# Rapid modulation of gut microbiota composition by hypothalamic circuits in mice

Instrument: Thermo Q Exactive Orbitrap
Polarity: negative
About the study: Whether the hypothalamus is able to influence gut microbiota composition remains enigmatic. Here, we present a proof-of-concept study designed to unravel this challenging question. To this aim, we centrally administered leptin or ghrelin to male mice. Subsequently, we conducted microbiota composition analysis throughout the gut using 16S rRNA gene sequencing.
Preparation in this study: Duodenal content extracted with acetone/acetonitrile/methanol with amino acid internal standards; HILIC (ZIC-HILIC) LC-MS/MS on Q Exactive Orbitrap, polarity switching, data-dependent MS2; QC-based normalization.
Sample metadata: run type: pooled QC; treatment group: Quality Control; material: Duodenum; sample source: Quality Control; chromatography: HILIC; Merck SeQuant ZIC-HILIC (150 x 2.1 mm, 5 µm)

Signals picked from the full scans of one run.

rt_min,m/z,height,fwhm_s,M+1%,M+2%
3.30,174.0239,1.9e5,16,-,-
3.30,508.3274,1.9e5,16,-,-
3.30,556.3326,1.5e5,16,-,-
3.30,128.3212,1.3e5,16,-,-
3.30,334.1331,1.2e5,16,-,-
3.30,136.8929,1.2e5,23,-,-
3.30,294.1016,1.1e5,13,-,-
3.30,360.1489,1.1e5,13,-,-
3.30,433.2078,7.1e4,19,-,-
3.30,509.2389,6.7e4,16,-,-
3.30,167.0360,5.7e4,19,-,-
3.30,747.4969,5.2e4,16,-,-
3.30,79.9541,4.5e4,19,-,-
3.30,164.9951,4.4e4,23,-,-
3.30,194.9895,4.3e4,59,-,-
3.30,142.9250,4.2e4,36,-,-
3.30,185.0044,4.0e4,23,-,-
3.36,247.0030,7.2e5,13,-,-
3.36,375.1663,7.2e5,16,18,-
3.36,498.3279,6.2e5,13,-,-
3.36,510.2878,5.6e5,13,-,-
3.36,498.3194,5.6e5,62,-,-
3.36,196.0080,4.6e5,13,-,-
3.36,296.9814,4.4e5,16,-,-
3.36,134.8960,3.8e5,16,-,-
3.36,130.9312,3.6e5,16,-,-
3.36,723.4977,3.5e5,23,47,-
3.36,695.4679,3.3e5,26,43,-
3.36,218.9972,3.2e5,16,-,-
3.36,154.9998,3.1e5,13,-,-
3.36,218.0132,2.9e5,10,-,-
3.36,220.9628,2.9e5,13,-,-
3.36,339.0546,2.7e5,13,-,-
3.36,238.0215,2.6e5,16,-,-
3.36,265.1477,2.5e5,16,-,-
3.36,120.9978,2.5e5,13,-,-
3.36,159.0309,2.3e5,10,-,-
3.36,318.1019,2.1e5,10,-,-
3.36,310.9318,2.0e5,10,-,-
3.36,84.0096,1.6e5,13,-,-
3.36,484.2734,1.6e5,16,-,-
3.36,444.2071,1.6e5,10,-,-
3.36,311.1687,1.6e5,19,-,-
3.36,529.2835,1.6e5,13,-,-
3.36,116.9085,1.5e5,16,-,-
3.36,63.9926,1.5e5,13,-,-
3.36,82.9465,1.5e5,13,-,-
3.36,325.1844,1.5e5,13,-,-
3.36,445.2085,1.4e5,13,-,-
3.36,122.9771,1.4e5,19,-,-
3.36,72.9933,1.4e5,23,-,-
3.36,183.0057,1.4e5,49,-,-
3.36,690.3188,1.4e5,13,-,-
3.36,302.1359,1.3e5,16,-,-
3.36,88.9887,1.3e5,13,-,-
3.36,308.1176,1.3e5,16,-,-
3.36,393.1948,1.3e5,13,-,-
3.36,404.1746,1.3e5,13,-,-
3.36,91.9905,1.2e5,23,-,-
3.36,107.9950,1.1e5,13,-,-
3.36,349.0025,1.1e5,10,-,-
3.36,379.2127,1.0e5,13,-,-
3.36,406.1543,9.6e4,16,-,-
3.36,69.0095,8.9e4,19,-,-
3.36,100.0049,8.6e4,16,-,-
3.36,138.9719,8.5e4,13,-,-
3.36,126.0209,7.9e4,42,-,-
3.36,156.0063,7.7e4,39,-,-
3.36,84.9436,7.2e4,23,-,-
3.36,116.9299,6.6e4,19,-,-
3.36,190.0188,6.4e4,23,-,-
3.36,206.0505,5.0e4,32,-,-
3.36,129.9375,4.4e4,39,-,-
3.36,233.0126,3.5e4,26,-,-
3.36,184.9852,2.9e4,32,-,-
3.41,132.8691,6.4e5,19,-,-
3.41,164.9873,4.0e5,23,-,-
3.41,241.0123,4.0e5,13,-,-
3.41,308.1537,3.0e5,23,-,-
3.41,262.0677,1.8e5,13,-,-
3.41,318.1130,1.8e5,10,-,-
3.41,139.0049,1.4e5,19,-,-
3.41,208.9862,9.0e4,16,-,-
3.41,183.0340,7.4e4,13,-,-
3.41,139.0160,4.5e4,19,-,-
3.41,136.0164,4.3e4,101,-,-
3.47,687.3557,6.2e5,13,33,-
3.47,467.1920,4.2e5,16,28,-
3.47,144.0677,3.5e5,16,-,-
3.47,169.0516,3.2e5,42,-,-
3.47,697.4833,1.6e5,29,41,-
3.47,170.0469,1.3e5,10,-,-
3.47,124.0164,1.1e5,39,-,-
3.47,164.0477,4.6e4,29,-,-
3.47,115.0221,3.2e4,26,-,-
3.47,89.0476,3.1e4,16,-,-
3.52,239.0774,3.9e5,10,-,-
3.52,131.0361,3.4e5,26,-,-
3.52,251.0521,3.0e5,16,-,-
3.52,116.0366,2.1e5,20,-,-
